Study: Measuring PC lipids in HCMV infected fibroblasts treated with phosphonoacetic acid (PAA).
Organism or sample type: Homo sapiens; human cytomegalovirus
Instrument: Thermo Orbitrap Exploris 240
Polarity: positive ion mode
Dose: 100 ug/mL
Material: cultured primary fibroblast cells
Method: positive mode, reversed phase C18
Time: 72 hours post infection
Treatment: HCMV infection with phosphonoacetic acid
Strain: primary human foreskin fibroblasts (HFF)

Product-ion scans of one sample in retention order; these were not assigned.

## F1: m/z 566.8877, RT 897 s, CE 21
69.9513|37.1 75.0153|37.8 78.9933|35.4 81.0179|36.3 158.9642|100.0 159.8710|36.1 174.8250|33.6 280.8250|43.3 281.2942|68.1 282.2790|88.2 283.2828|67.4 299.3061|73.3 300.3089|54.5 310.3099|63.5 310.3300|68.8 311.3132|77.1 323.0579|34.4 327.3371|54.0 328.3412|69.3 331.9690|40.5 430.9123|69.0

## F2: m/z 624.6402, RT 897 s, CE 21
88.1120|100.0 374.3687|20.0 505.6930|19.6 513.2561|55.2 528.8618|19.2 538.7275|18.4 569.3197|26.7

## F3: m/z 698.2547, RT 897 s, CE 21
83.9833|14.9 102.1279|20.2 104.8983|13.4 166.1304|17.4 214.0696|15.4 218.8020|21.2 221.0846|40.6 239.0952|21.8 243.8610|14.4 286.2036|14.7 306.9066|17.5 311.2947|17.5 369.1240|30.9 540.9894|15.9 698.2560|100.0

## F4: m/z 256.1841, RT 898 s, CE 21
125.1074|0.6 157.0793|0.5 194.0093|4.6 256.1841|100.0

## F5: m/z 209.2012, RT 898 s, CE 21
149.0233|4.5 167.0338|0.6 209.2010|100.0

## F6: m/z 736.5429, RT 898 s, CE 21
113.0508|2.9 156.2037|2.7 183.9309|2.8 253.7784|2.6 282.9652|3.1 365.7746|3.2 389.4222|3.0 551.3293|10.7 552.6755|2.8 607.3904|13.8 614.0643|3.5 632.3918|2.9 663.4502|14.0 736.5428|100.0

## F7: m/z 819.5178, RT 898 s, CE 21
92.9709|84.1 156.1745|100.0 224.1238|84.2 229.8580|77.4 455.3112|91.9 625.1162|95.9

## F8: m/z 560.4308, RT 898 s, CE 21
64.9772|54.1 145.0708|52.9 158.9641|100.0 170.1540|88.3 176.8410|38.5 197.9573|45.6 272.7301|49.8 279.1583|49.2 292.9817|41.0 432.8305|39.7

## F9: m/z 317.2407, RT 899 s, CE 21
102.1277|100.0 149.9100|9.1 176.0368|9.9 214.1931|9.2 220.2435|8.4 252.0060|9.3 270.3294|9.7 299.1619|11.1

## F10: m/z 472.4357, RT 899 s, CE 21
58.8948|45.0 85.8845|49.2 102.1277|100.0 130.0146|44.4 403.8934|46.8

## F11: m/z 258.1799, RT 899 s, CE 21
165.8721|3.4 196.0052|10.1 198.1847|4.8 258.1786|100.0

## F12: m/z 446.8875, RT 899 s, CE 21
54.0232|34.0 79.0641|29.6 80.9207|28.9 92.9720|29.4 110.0115|27.5 149.0235|65.4 160.1738|32.1 174.9379|100.0 240.2322|28.1 408.0816|28.5

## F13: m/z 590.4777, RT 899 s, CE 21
70.0784|14.8 102.1239|21.8 102.1276|100.0 120.1191|16.4 135.0911|15.1 324.8850|15.3 465.7819|16.4 498.5385|16.2

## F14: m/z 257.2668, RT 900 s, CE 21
77.0630|0.9 83.9850|0.9 89.9810|0.9 140.9506|0.8 195.0128|3.1 196.0054|1.4 257.2668|100.0

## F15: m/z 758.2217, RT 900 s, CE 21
149.0448|7.9 221.0842|7.3 225.0429|5.1 239.0952|3.4 281.0513|12.4 295.1034|3.3 299.0618|30.1 341.0184|8.7 344.9781|4.1 355.0703|12.9 359.0274|15.1 415.0369|16.7 429.0884|12.2 503.1078|9.8 570.0848|2.6 758.2211|100.0

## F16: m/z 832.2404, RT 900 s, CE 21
170.1543|39.6 170.1904|59.1 176.9837|32.9 202.0899|47.0 221.0849|40.6 281.0505|55.4 299.0611|53.4 355.0692|100.0 356.0693|84.7 594.0627|29.0 737.8431|29.3

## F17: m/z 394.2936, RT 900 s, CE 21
54.9830|48.0 149.0236|97.6 151.0281|87.1 152.0311|65.2 170.1110|42.2 209.1171|100.0 213.1004|43.4 371.2185|46.4 394.2978|65.8

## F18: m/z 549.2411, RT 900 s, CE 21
89.9504|91.5 136.0946|98.1 146.1153|99.5 348.3873|93.9 444.5141|100.0 524.2078|90.4

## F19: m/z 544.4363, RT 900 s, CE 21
73.9562|46.8 74.0037|45.4 74.1070|43.6 156.8547|48.6 158.9644|64.8 167.9942|48.5 227.0834|100.0 298.1498|50.1

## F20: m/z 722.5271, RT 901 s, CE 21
86.9086|2.2 104.9413|2.8 118.0627|2.3 152.1189|2.1 253.8681|2.4 349.0013|2.4 350.7152|2.6 495.2652|10.2 551.3289|23.3 607.3911|29.8 625.0743|2.5 636.9062|2.4 647.9373|2.2 663.4528|34.4 664.4581|2.6 675.6291|2.8 722.5267|100.0

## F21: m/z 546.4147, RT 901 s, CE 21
64.9775|64.5 101.1340|52.9 156.1385|100.0 220.1723|53.7 233.1353|59.7 337.4178|47.8 383.6638|50.6 399.0723|52.5 527.5259|59.6

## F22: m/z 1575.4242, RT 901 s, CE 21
221.0841|20.2 222.0856|7.2 225.0425|12.2 225.7039|6.5 226.4224|7.9 239.0946|7.2 281.0511|17.5 285.0116|7.6 299.0615|28.5 341.0191|7.0 355.0699|40.2 356.0703|17.7 359.0279|10.0 429.0880|13.2 430.0903|8.8 484.3322|6.4 590.1172|6.9 693.1584|7.3 1184.9833|6.6 1439.6981|7.2 1557.3727|8.5 1575.4280|100.0

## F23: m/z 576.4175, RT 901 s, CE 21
88.1122|100.0 102.1276|57.9 170.0076|36.1 242.9012|32.1 252.2344|30.4 416.4686|32.5

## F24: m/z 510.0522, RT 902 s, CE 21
129.0548|92.0 167.8432|86.7 180.9824|92.3 410.9421|94.4 433.4214|82.6 507.2997|100.0

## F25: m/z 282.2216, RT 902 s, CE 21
52.8529|4.5 57.8101|4.3 67.5514|4.6 84.1842|5.0 113.3352|4.8 207.4912|4.8 238.9326|5.0 282.2219|100.0

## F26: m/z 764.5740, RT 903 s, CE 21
102.1277|100.0 764.5742|36.9

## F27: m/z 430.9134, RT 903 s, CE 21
60.0808|12.7 64.9774|14.6 69.0338|3.7 73.9390|3.6 158.9639|100.0 197.7794|3.6 216.7829|3.9 218.9570|3.5 236.9230|3.7 258.7784|3.4 430.9151|25.8

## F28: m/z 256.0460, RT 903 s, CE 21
125.1074|7.9 194.0094|73.9 256.0461|100.0

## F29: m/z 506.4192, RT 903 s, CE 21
70.8940|86.7 90.9961|100.0 116.1070|95.7 140.8562|85.4

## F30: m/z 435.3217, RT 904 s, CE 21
77.0018|17.9 182.9213|18.2 283.1675|18.0 361.9220|20.1 435.3241|100.0

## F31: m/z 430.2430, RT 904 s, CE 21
60.0809|11.1 64.9774|10.5 107.9007|6.6 158.9641|100.0 164.9685|4.9 226.2780|5.2 290.8580|4.5 360.0280|4.8 430.2437|63.3

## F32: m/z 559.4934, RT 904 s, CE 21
87.0610|35.3 115.9850|36.1 312.0983|38.7 328.8668|40.2 429.9855|35.8 499.4363|40.2 517.4462|100.0

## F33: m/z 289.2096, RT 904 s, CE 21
51.0010|14.5 87.1084|15.0 88.1120|100.0 182.1196|18.4 212.8503|14.7

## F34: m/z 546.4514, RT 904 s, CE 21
156.1385|100.0 217.1750|23.3 289.7272|27.7 319.0495|26.2 357.4018|25.7 438.2765|27.2 518.8516|27.1 524.6268|25.5

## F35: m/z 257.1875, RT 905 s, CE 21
166.0273|1.1 171.9400|1.0 190.0048|1.0 195.0129|2.5 196.0051|1.2 257.1876|100.0

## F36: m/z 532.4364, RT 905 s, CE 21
67.2351|26.4 77.0900|23.2 77.1909|27.6 84.3822|22.6 87.7745|22.5 111.2620|22.7 127.2745|24.7 131.9913|25.4 142.1228|100.0

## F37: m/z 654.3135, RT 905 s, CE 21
69.0895|17.7 84.8641|16.0 88.1121|100.0 89.1154|25.5 140.9346|14.9 229.9418|19.0 490.0010|15.7 651.9788|16.8

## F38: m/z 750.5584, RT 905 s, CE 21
88.1120|100.0 750.5579|59.0

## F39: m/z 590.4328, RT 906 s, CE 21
102.1277|100.0 103.9548|15.8 134.0834|14.6 164.1821|13.3 187.9676|14.1 230.0474|15.0 243.9713|14.3 442.0629|15.3 590.4297|42.1

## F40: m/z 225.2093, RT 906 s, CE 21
88.1121|6.6 100.1120|79.3 102.1276|100.0 183.1113|7.2

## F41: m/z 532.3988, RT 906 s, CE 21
56.9994|25.7 59.0601|26.8 63.9922|33.2 78.9857|27.1 104.0106|27.2 108.8821|28.6 142.1226|100.0 168.2078|25.7 308.3359|28.2

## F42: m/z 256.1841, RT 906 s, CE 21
88.0757|0.6 125.1073|0.6 194.0093|5.5 256.1841|100.0

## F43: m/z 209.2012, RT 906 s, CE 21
149.0233|4.0 167.0340|0.9 209.2010|100.0

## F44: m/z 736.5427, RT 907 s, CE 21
80.8711|3.3 170.8515|2.8 181.8194|3.2 376.2700|3.1 495.2634|5.0 551.3268|6.6 600.4720|3.1 607.3925|14.1 658.4902|3.3 663.4525|10.8 720.5272|3.1 736.5421|100.0

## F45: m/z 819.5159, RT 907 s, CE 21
114.0036|65.4 202.0897|100.0 225.1059|58.8 228.2388|57.2 235.1385|72.0 394.7768|76.6 402.3809|63.2

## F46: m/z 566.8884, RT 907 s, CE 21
64.9773|37.0 90.8995|33.7 145.0220|31.9 158.9640|100.0 179.1443|38.7 227.9075|32.1 254.9807|39.6 268.7602|33.5 281.2958|55.0 282.2788|72.2 282.2974|38.0 283.2832|96.7 299.3053|78.7 309.3271|38.9 310.3104|54.1 311.3138|93.5 327.3393|48.3 328.3395|67.3 355.2137|35.8 430.9137|53.5 463.1823|32.2

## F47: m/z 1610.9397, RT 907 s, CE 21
221.0847|33.6 281.0513|21.1 299.0613|21.6 301.3302|14.2 355.0686|52.4 356.0713|13.5 359.0291|21.9 429.0889|27.2 430.0879|16.6 664.6794|13.1 1370.6888|12.1 1602.4139|14.5 1610.9341|100.0

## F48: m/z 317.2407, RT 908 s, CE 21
54.0799|10.7 83.0200|10.4 88.0977|10.8 102.1277|100.0 244.0522|12.2 252.8872|10.9

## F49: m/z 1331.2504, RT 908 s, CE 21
149.1324|100.0 163.1485|53.5 173.1324|62.6 315.0522|46.3 718.8409|60.1 819.9351|54.3 1012.8127|51.0 1070.2792|58.9

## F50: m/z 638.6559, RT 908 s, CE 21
95.9737|12.9 102.1277|100.0 103.1311|20.3 108.9346|12.6 112.8912|12.8 137.9329|12.1 208.0235|14.6

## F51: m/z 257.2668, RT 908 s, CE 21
85.9462|0.9 102.0297|1.0 104.9923|0.9 194.0091|1.5 195.0122|3.0 196.0051|1.3 257.2668|100.0

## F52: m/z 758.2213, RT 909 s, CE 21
149.0448|6.0 159.8445|2.6 167.0556|3.1 221.0844|8.1 239.0947|6.6 281.0511|18.2 299.0619|28.9 341.0182|5.6 355.0694|14.9 359.0277|15.7 415.0366|12.5 429.0877|16.3 503.1077|9.8 758.2213|100.0

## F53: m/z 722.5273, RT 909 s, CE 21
128.1260|2.2 140.0392|2.3 363.7834|2.5 397.3143|2.7 495.2644|8.2 551.3273|24.5 607.3892|30.3 663.4531|34.5 722.5265|100.0

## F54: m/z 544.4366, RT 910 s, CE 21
79.0587|61.7 84.9139|66.7 92.1209|62.1 158.9643|79.6 189.8586|66.1 198.0772|64.3 198.7659|74.1 224.0203|100.0 227.0844|93.4 286.1058|70.6 292.9332|62.3 340.0406|65.6

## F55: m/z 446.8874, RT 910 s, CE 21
73.0943|35.6 141.0431|32.4 149.0234|64.6 174.9384|100.0 184.8571|29.7 446.8882|35.4

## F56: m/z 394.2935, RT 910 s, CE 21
88.1017|37.9 150.0268|71.3 167.0335|48.4 175.8707|50.4 209.1178|100.0 394.2965|63.6

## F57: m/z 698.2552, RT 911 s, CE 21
81.0212|19.9 146.8461|19.0 149.0452|23.0 154.1821|18.4 187.8179|19.0 213.1916|20.6 221.0847|53.9 239.0951|30.5 295.1025|27.9 369.1223|26.8 395.8669|17.9 532.0298|19.2 698.2566|100.0

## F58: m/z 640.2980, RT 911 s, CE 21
75.0652|15.5 86.0577|16.3 102.1277|100.0 141.9594|17.3 207.0078|14.5 538.5379|14.9 551.1603|16.9

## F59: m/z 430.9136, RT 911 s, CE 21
57.9855|4.2 60.0809|7.9 64.9775|8.8 66.0825|3.0 73.0188|3.1 98.9843|3.4 158.9640|100.0 218.0710|3.5 311.2928|4.3 314.1078|3.5 420.9688|3.2 430.9131|19.6

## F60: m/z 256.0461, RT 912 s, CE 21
88.0756|7.4 125.1072|8.9 194.0091|59.8 256.0459|100.0

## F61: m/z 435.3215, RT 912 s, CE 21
99.0746|31.6 139.0540|33.7 185.1308|37.9 435.3268|100.0

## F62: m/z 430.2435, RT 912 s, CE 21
50.0551|4.9 60.0809|10.0 64.9775|9.6 76.9265|5.2 98.9841|6.8 113.9162|4.7 118.9915|4.6 158.9640|100.0 220.0524|4.8 246.1866|4.2 289.6881|6.9 430.2424|58.5

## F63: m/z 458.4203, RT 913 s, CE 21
88.1122|100.0 103.8546|47.4 127.1401|57.4 182.2107|56.0 230.0826|60.8 284.9105|56.9 346.9627|51.9 351.1295|55.5 391.1043|51.4
